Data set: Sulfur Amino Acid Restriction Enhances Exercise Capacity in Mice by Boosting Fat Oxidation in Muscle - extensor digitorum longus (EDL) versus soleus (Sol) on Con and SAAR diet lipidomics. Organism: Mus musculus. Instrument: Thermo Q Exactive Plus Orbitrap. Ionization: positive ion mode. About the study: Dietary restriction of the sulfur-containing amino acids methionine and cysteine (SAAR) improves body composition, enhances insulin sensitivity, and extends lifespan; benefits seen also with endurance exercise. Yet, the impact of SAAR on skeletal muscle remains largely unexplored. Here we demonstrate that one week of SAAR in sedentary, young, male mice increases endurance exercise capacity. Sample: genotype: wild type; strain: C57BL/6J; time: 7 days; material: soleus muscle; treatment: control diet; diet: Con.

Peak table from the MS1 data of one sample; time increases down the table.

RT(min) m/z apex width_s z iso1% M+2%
18.03 790.836 5.5e5 10 1 57 -
18.03 614.450 3.1e5 18 - - -
18.03 512.503 2.7e5 10 - - -
18.05 869.721 1.4e6 15 1 59 -
18.05 954.774 1.1e6 39 - - -
18.05 856.746 9.7e5 17 1 29 -
18.05 830.726 5.7e5 26 1 46 -
18.05 894.775 5.4e5 17 1 63 -
18.05 976.693 3.1e5 7 - - -
18.05 667.661 3.1e5 200 - - -
18.05 953.718 2.5e5 6 - - -
18.07 937.745 2.4e6 14 1 60 -
18.07 936.802 3.8e5 7 - - -
18.07 874.749 3.0e5 26 - - -
18.07 553.519 2.7e5 6 - - -
18.07 823.738 2.7e5 6 - - -
18.07 705.601 2.7e5 6 - - -
18.07 934.751 2.6e5 10 - - -
18.07 812.733 2.6e5 7 - - -
18.07 842.721 2.5e5 8 - - -
18.10 772.644 1.1e6 10 1 61 -
18.10 768.708 1.0e6 11 1 49 -
18.10 583.425 9.5e5 8 1 38 -
18.10 961.825 9.2e5 15 - - -
18.10 551.503 7.5e5 14 1 36 -
18.10 613.447 6.5e5 20 - - -
18.10 740.676 5.3e5 10 1 53 -
18.10 570.545 4.2e5 7 - - -
18.10 689.568 2.9e5 8 - - -
18.10 973.818 2.5e5 7 - - -
18.12 956.826 1.3e6 15 1 63 -
18.12 842.665 7.7e5 8 1 52 -
18.12 970.842 7.4e5 36 1 69 -
18.12 904.795 6.5e5 26 1 60 -
18.12 980.790 6.4e5 26 1 50 -
18.12 529.461 4.4e5 8 - - -
18.12 584.560 3.5e5 11 - - -
18.12 927.775 2.7e5 17 - - -
18.17 920.790 1.1e6 15 1 57 -
18.17 411.346 6.9e5 14 1 26 -
